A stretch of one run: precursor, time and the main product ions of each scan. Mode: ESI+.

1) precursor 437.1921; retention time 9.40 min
97.1017:162 100.9171:178 109.1024:123 114.1341:171 162.0240:119 172.9884:121 180.9870:151 183.0709:140 189.1617:125 191.1820:121 213.0537:127 223.0035:140 233.1598:138 253.1071:167 255.2431:112 287.2716:147 316.1183:132 359.3009:123 373.2281:116 435.2390:116 435.3304:151 437.1906:999

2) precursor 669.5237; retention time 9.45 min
190.0539:108 262.1296:118 283.2601:161 284.2740:147 297.2487:118 333.2707:111 339.2230:643 340.2312:203 341.2300:197 344.1912:103 373.2151:105 391.3109:105 393.3032:200 415.2193:103 507.4119:440 507.4771:140 508.4203:411 509.4275:206 583.4089:130 667.4028:437 667.5142:103 669.5201:999

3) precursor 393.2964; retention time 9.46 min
49.9176:41 75.0336:41 85.1145:40 102.0947:43 111.0797:40 111.1363:46 121.0259:42 121.0530:46 133.0896:50 140.0019:44 146.9133:41 149.0226:999 150.0255:171 150.9451:43 151.0361:43 158.9927:71 159.8980:40 167.0291:46 174.9846:62 213.0421:45 281.1740:48 393.2964:552

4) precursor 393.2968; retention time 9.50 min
95.0848:98 107.0832:85 126.0307:97 132.9795:92 148.0986:96 149.0224:999 150.0286:202 155.0312:86 158.9961:146 167.0308:152 169.0881:105 186.8748:92 189.0038:90 193.0169:86 195.0688:107 242.8432:90 248.0660:89 253.1228:89 325.2058:88 367.2763:93 391.2809:183 391.3228:125

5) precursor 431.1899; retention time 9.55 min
91.0585:63 121.1002:57 145.1041:57 149.0624:55 153.0054:68 158.9688:84 184.8881:75 190.9841:58 192.1893:61 195.0022:67 199.1575:57 206.8926:58 255.0603:58 269.1060:65 293.2302:61 373.2307:55 373.3116:59 385.1727:62 415.1582:183 429.2855:60 429.3274:74 431.1909:999

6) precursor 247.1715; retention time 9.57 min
83.0639:108 84.0667:66 107.0617:157 108.0564:82 109.0588:81 119.9838:118 122.0701:75 123.9374:120 124.0895:999 125.0887:78 137.1025:79 145.1121:101 146.1148:75 146.8390:70 148.0900:275 157.0881:78 165.1148:197 166.1189:78 203.2187:71 228.2301:71 232.1014:109 236.0531:101

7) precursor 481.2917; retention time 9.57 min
102.0605:103 117.0600:144 121.1056:111 153.0556:100 171.0018:120 184.0278:87 185.0242:105 213.0114:119 219.1771:98 220.0137:100 239.0462:89 265.2596:101 297.1449:95 303.0230:95 308.2324:93 318.1457:95 342.2167:87 343.2305:146 373.1853:108 412.9466:95 437.4940:95 481.2932:999

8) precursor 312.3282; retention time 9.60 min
100.0813:115 107.0846:67 116.1094:86 116.9689:61 125.0745:99 145.9937:67 150.0592:66 172.0838:84 179.8305:64 184.8905:99 189.1148:144 198.0981:78 203.0558:94 212.1520:72 213.1260:92 216.0789:62 222.0514:64 249.2133:67 268.2513:106 269.1213:63 310.3087:62 312.3300:999

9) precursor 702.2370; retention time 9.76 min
149.0481:122 172.1025:118 192.1180:115 223.0684:410 226.0784:137 267.0036:128 268.9898:111 269.0543:113 281.0584:310 285.0159:170 288.0312:132 299.0690:194 301.0666:160 303.0346:157 342.7932:118 355.0781:999 356.0812:192 357.0804:150 359.0373:346 361.0451:138 371.1196:283 429.0993:199

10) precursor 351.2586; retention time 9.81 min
88.0811:270 102.0935:212 110.1086:226 113.0778:226 116.1166:212 121.1066:216 135.0013:208 144.9985:205 145.0966:226 158.1556:223 161.0987:205 163.1514:237 167.0774:241 209.1058:216 227.1072:219 227.1552:208 230.1430:223 231.1363:392 275.2154:266 284.3036:999 305.2478:216 349.1830:241

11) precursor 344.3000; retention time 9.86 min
110.0118:81 116.0707:116 146.0381:96 149.0345:112 149.1365:81 155.0122:116 156.1454:90 159.1099:87 165.0703:107 179.9972:76 184.8960:77 198.1052:84 210.1490:84 219.2126:90 258.0444:91 273.2250:79 302.0344:99 315.2522:84 328.2752:144 329.2805:79 341.3019:88 344.2990:999

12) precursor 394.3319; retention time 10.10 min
134.0919:175 134.1257:6 135.0954:19 282.2150:5 299.9897:5 313.2050:8 322.2381:33 323.2486:37 324.2562:11 373.8909:5 379.2960:6 394.3319:999

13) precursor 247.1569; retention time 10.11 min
106.0656:76 124.0816:999 125.0849:72 125.9191:51 136.0780:86 148.0789:148 149.0857:69 150.0836:82 161.0834:117 165.0559:49 165.1121:57 175.0531:55 183.0617:63 189.1122:88 190.0911:82 193.1509:105 197.1273:122 213.0055:52 241.9990:80

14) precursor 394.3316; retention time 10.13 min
106.0623:5 134.0914:268 135.0947:22 282.2078:6 322.2408:29 323.2475:34 324.2528:7 355.2369:6 379.3016:5 394.3318:999

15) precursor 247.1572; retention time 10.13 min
92.0510:96 107.0536:132 109.0610:151 116.9588:103 120.0793:103 124.0836:999 125.0838:207 148.0793:247 150.0907:124 162.0382:111 164.0917:111 165.1083:272 171.0415:109 187.0581:126 199.1023:94 199.1360:132 203.1250:124 203.1732:126 215.0670:109 218.0860:101 245.1817:115 245.2346:96

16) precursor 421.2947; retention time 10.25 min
95.0819:112 98.9645:97 146.9906:89 173.0869:87 203.0153:97 207.1664:95 214.0377:86 226.0227:90 231.0894:96 233.0851:89 258.0695:87 261.1057:89 321.1342:87 326.1177:90 335.2339:138 365.2381:151 375.2315:84 377.2520:95 383.1162:96 419.1496:84 419.2723:87 421.2958:999

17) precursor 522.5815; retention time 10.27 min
157.0876:55 158.9581:63 165.0464:55 185.1285:74 230.0661:59 246.1178:62 255.0859:72 265.0487:58 270.1476:61 279.2535:54 298.3338:51 324.2285:58 325.7730:54 327.2156:64 357.1301:57 368.1416:55 400.7771:57 434.1479:53 467.0598:54 519.3515:57 520.2524:54 522.5799:999

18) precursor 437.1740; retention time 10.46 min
90.9744:149 111.0751:153 155.0721:122 157.1010:151 179.0992:125 186.0040:146 205.1863:127 215.0370:135 232.0490:149 233.0309:120 239.1365:129 254.9628:118 303.1049:125 314.1821:138 317.1220:144 324.2061:118 327.2174:127 337.0929:120 381.0645:122 435.2233:122 435.3069:300 437.1755:999

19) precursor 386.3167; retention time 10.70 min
116.0975:69 136.0465:69 159.1071:64 165.0770:62 177.1586:76 198.9906:85 201.0231:69 210.9333:69 220.9874:69 234.0254:67 236.0184:66 258.1625:69 283.0777:80 300.2157:73 339.3118:71 341.1377:72 341.2148:66 345.1772:67 348.8393:66 360.4208:93 370.2844:90 386.3158:999

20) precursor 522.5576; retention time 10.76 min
111.0448:102 124.9333:126 129.0639:130 143.0760:90 148.9704:128 184.9810:92 185.0648:121 192.0880:116 211.1055:85 270.2224:96 272.8327:94 297.8972:120 329.7592:104 345.1790:97 388.8465:114 405.3716:89 411.0827:92 455.3249:92 475.1623:89 503.3741:90 507.3793:99 522.5618:999

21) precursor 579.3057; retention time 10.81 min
139.0246:81 191.0557:96 199.0450:78 205.0320:86 221.0032:81 253.0700:85 301.1955:94 315.1704:80 321.9681:78 327.2022:144 327.2578:96 328.2114:101 339.1441:115 364.1748:85 378.0633:93 389.1000:85 417.1571:78 453.1628:93 453.1924:83 535.2589:99 560.3668:89 579.3060:999

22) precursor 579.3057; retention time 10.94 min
158.9586:84 199.9626:91 209.0902:91 221.0174:106 235.9944:97 271.2478:97 272.1161:104 301.0808:113 315.1608:90 327.1951:171 344.1879:102 347.1075:84 372.1929:116 388.1311:98 443.0502:111 445.0273:100 475.0035:100 493.1923:97 518.1597:100 519.1828:132 563.2203:93 579.3040:999

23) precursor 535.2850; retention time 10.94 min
126.0146:124 135.0360:126 139.0289:134 206.9858:116 220.9849:99 221.0262:95 239.0364:105 254.0347:111 283.0679:158 319.0882:99 320.1187:124 343.2031:229 351.2080:136 385.4570:118 409.1530:109 450.2132:103 476.9550:128 496.7967:101 532.3870:142 532.4374:109 533.5297:107 535.2854:999

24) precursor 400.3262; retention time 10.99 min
91.9619:37 123.1019:40 126.0482:40 156.1282:36 157.0685:45 243.0468:59 245.1727:41 265.1216:36 273.1533:43 285.2325:36 299.1663:38 307.9594:49 309.1534:64 318.2544:43 334.1285:36 338.1227:38 341.1560:41 341.6776:43 343.1959:49 370.2815:38 380.2823:57 400.3271:999

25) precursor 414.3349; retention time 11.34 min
187.0624:42 205.0715:39 210.0832:39 217.0636:45 259.0747:36 299.1589:73 300.1052:38 301.1154:43 324.1282:36 325.1819:40 357.1516:37 359.1830:47 369.2470:39 372.1978:42 373.1875:44 395.2782:37 398.2871:44 398.3135:48 412.1719:41 412.3737:49 412.4341:47 414.3364:999

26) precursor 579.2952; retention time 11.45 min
158.9479:187 197.1060:155 204.9897:125 211.8675:149 216.9025:134 241.0196:134 273.1661:172 304.1024:111 311.1098:115 327.2017:187 328.0226:111 328.2003:115 355.2269:119 371.7952:132 373.1935:136 378.2197:142 418.1580:130 429.9918:117 493.1991:164 576.1890:130 577.3306:121 579.2980:999

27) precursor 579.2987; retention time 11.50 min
98.0242:127 158.9431:105 160.9770:113 162.9781:101 199.0002:115 219.0217:101 232.0629:101 233.0572:107 233.9837:111 238.9415:93 247.0628:95 318.2329:115 327.1928:198 364.0597:125 373.2030:107 374.2042:109 377.0692:119 443.0452:113 445.0304:95 545.4862:133 576.5970:93 579.2972:999

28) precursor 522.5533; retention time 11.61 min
174.9320:89 181.0365:74 193.0703:77 196.1093:109 243.1396:73 250.9879:76 288.1451:79 327.1931:92 327.2120:105 336.9917:93 357.1423:105 362.2426:79 388.7825:102 389.0373:93 392.1408:83 437.1506:81 442.7542:74 455.3146:73 480.3132:80 483.3500:76 508.4375:81 522.5543:999

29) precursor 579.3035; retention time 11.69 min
174.9847:98 178.9697:103 200.8871:91 298.3191:108 309.2459:94 327.2003:274 345.2080:127 360.1579:96 361.1884:91 373.1952:303 374.2432:112 377.1945:89 397.2314:92 412.9699:103 420.7785:122 422.4969:98 469.0622:89 517.3512:125 576.3645:96 577.4233:91 577.5438:131 579.3005:999

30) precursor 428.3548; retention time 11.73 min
90.9693:47 150.0483:45 157.0008:41 158.9523:68 170.9958:72 209.0380:39 212.0058:49 222.1531:49 229.1400:45 235.0085:37 253.0403:50 255.0204:39 258.8247:37 287.0576:37 315.1688:68 325.7225:53 327.2104:43 343.1995:45 373.2072:41 398.3115:46 412.3256:38 428.3543:999

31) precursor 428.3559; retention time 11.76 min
90.9734:52 119.0469:44 137.0486:44 155.0571:57 158.9512:103 173.0691:57 184.0296:54 197.9608:49 227.1262:51 255.0371:52 291.1328:48 311.2684:46 315.1660:53 325.1856:42 342.2438:55 361.1496:46 369.3094:48 411.3587:48 412.3222:48 414.3273:49 426.2598:43 428.3549:999

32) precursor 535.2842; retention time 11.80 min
174.0550:95 187.0635:77 206.9760:80 239.0444:88 248.9803:90 257.1033:88 260.9840:74 269.1229:100 298.3234:85 315.1685:77 355.2407:143 396.2078:92 403.1543:88 410.1611:100 441.1646:74 467.3055:90 477.2193:76 514.1941:116 532.2720:87 533.0840:82 533.3687:100 535.2874:999

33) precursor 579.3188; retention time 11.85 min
125.0577:98 133.0530:73 155.0309:88 157.0223:81 236.9750:69 251.0743:76 255.0396:91 262.0006:83 267.1155:78 276.9740:81 286.1664:79 296.1552:73 315.1661:78 374.2274:74 417.1900:78 505.4185:74 515.0633:86 523.3203:88 535.0859:110 576.3005:74 576.3657:138 579.3194:999

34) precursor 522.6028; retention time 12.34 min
159.9635:125 163.0052:127 175.0386:102 193.1445:107 197.0902:87 268.2947:103 270.1866:134 270.3290:92 270.8601:98 320.1087:91 341.2736:87 363.2440:116 384.2403:100 390.2174:89 397.2068:94 426.0724:92 439.3368:89 461.8257:111 478.8454:89 479.8290:118 520.4130:121 522.6017:999

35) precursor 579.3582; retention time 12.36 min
195.0226:77 200.9889:80 212.1361:80 221.0045:88 269.0709:99 271.1226:87 276.0381:82 291.0190:91 295.1846:83 300.3506:102 301.1469:80 304.1279:83 313.1976:83 327.2330:160 327.6796:93 328.2253:72 345.2018:71 356.0370:80 374.2433:83 563.3578:82 576.3409:80 579.3605:999

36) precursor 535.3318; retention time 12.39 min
103.0146:82 158.9748:105 162.9952:79 183.0610:89 199.0631:84 221.0132:92 243.0866:85 270.3180:95 285.1887:82 289.0860:117 289.1570:89 301.1539:104 316.1951:80 323.0434:82 353.1958:99 355.2761:89 401.2711:80 409.1989:100 410.2445:104 491.3111:82 515.3477:84 535.3293:999

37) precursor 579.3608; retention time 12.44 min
131.0295:95 184.9812:77 185.1705:82 199.0605:84 249.0897:88 260.0858:105 262.1866:98 315.1394:79 315.2026:117 325.1014:81 327.2280:152 328.2488:88 367.1658:110 373.2263:84 399.0804:96 425.2449:79 472.2018:84 515.0730:91 576.6073:91 577.2440:84 577.3467:86 579.3621:999

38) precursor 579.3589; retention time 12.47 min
90.9838:161 124.9354:117 135.0880:113 202.9866:99 239.0375:95 273.1692:128 281.2147:121 307.1204:91 309.1338:108 327.2332:152 329.2109:93 331.1399:115 339.2485:91 354.1158:95 373.2345:205 443.2805:113 473.1871:90 576.3511:88 576.4133:175 577.3746:91 577.4178:108 579.3586:999

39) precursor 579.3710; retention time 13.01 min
90.9768:117 90.9929:122 178.0612:99 184.0770:99 199.0695:81 202.0876:84 227.1124:83 246.0942:98 255.0660:84 256.0663:91 315.2012:74 327.2429:91 354.2565:76 363.1264:81 373.2391:127 405.2183:103 443.0871:111 443.2319:150 463.2674:89 465.0790:84 577.3923:86 579.3711:999

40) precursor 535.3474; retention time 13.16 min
91.0202:82 115.9837:116 155.0384:91 175.9547:82 183.0711:86 233.0816:109 265.2082:104 287.1329:104 302.2216:93 311.1860:80 316.2103:102 381.9205:97 399.8003:122 402.2218:82 403.2154:113 406.2786:86 447.3269:91 453.3510:100 490.7026:122 533.3804:195 533.5015:127 535.3489:999

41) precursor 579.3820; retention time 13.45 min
101.0743:81 139.0514:100 145.1459:93 176.1040:111 183.0754:86 185.9946:109 207.1296:84 215.1012:86 227.1007:88 249.0102:82 255.0674:121 309.1791:84 322.0584:86 327.2392:97 328.2454:82 353.1894:119 373.1445:102 373.2477:156 380.1971:95 407.2324:86 490.2887:104 579.3777:999

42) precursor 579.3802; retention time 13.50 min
149.0593:60 171.0081:67 199.1013:65 208.9536:68 241.0480:70 290.3587:68 305.1314:85 308.1216:61 315.1577:67 315.2000:85 317.1406:72 327.2923:70 328.2497:85 373.2528:67 441.3522:109 453.2382:65 481.3077:82 527.8974:70 576.4100:70 577.3983:68 577.4318:70 579.3806:999

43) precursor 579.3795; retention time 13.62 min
167.0260:116 184.0782:76 185.0261:69 197.9869:78 217.1304:77 243.0961:97 257.1513:86 271.1627:68 283.1054:80 293.0450:82 315.0702:73 327.2394:100 328.2459:98 344.2410:70 353.2582:77 362.9410:81 373.2517:160 397.0807:89 515.1738:68 577.3472:77 577.4188:132 579.3816:999

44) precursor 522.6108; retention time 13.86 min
101.0441:105 143.0214:99 159.0419:110 193.0064:93 199.0095:102 209.8921:105 233.0056:97 240.1078:91 243.1268:96 244.1072:90 255.0607:91 270.1612:110 270.3213:138 298.3539:159 341.2617:93 385.2715:93 406.0968:105 455.2303:90 478.8263:107 507.4376:90 520.3526:93 522.6121:999

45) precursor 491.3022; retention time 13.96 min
97.1049:191 113.0762:142 132.9858:158 136.1125:151 148.9795:161 152.0137:139 158.9671:163 162.9941:137 167.0724:144 189.0603:135 216.9243:144 217.0905:194 221.0057:137 223.1489:130 246.0851:151 285.0647:156 288.1588:222 291.0274:137 403.3259:149 421.8302:128 489.3098:128 491.3004:999

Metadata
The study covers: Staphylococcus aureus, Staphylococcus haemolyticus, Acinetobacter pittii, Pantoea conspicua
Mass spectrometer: maXis
Study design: Bacterial isolates from the International Space Station were extracted with 50% methanol and profiled by C18 LC-MS/MS in positive mode. The study pairs metabolomic data with metagenomes of each isolate. Runs include isolate samples, solvent and resuspension buffer blanks.
Extract: 50% methanol
Method: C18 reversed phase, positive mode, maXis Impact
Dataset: Metabolome vs Metagenome Project
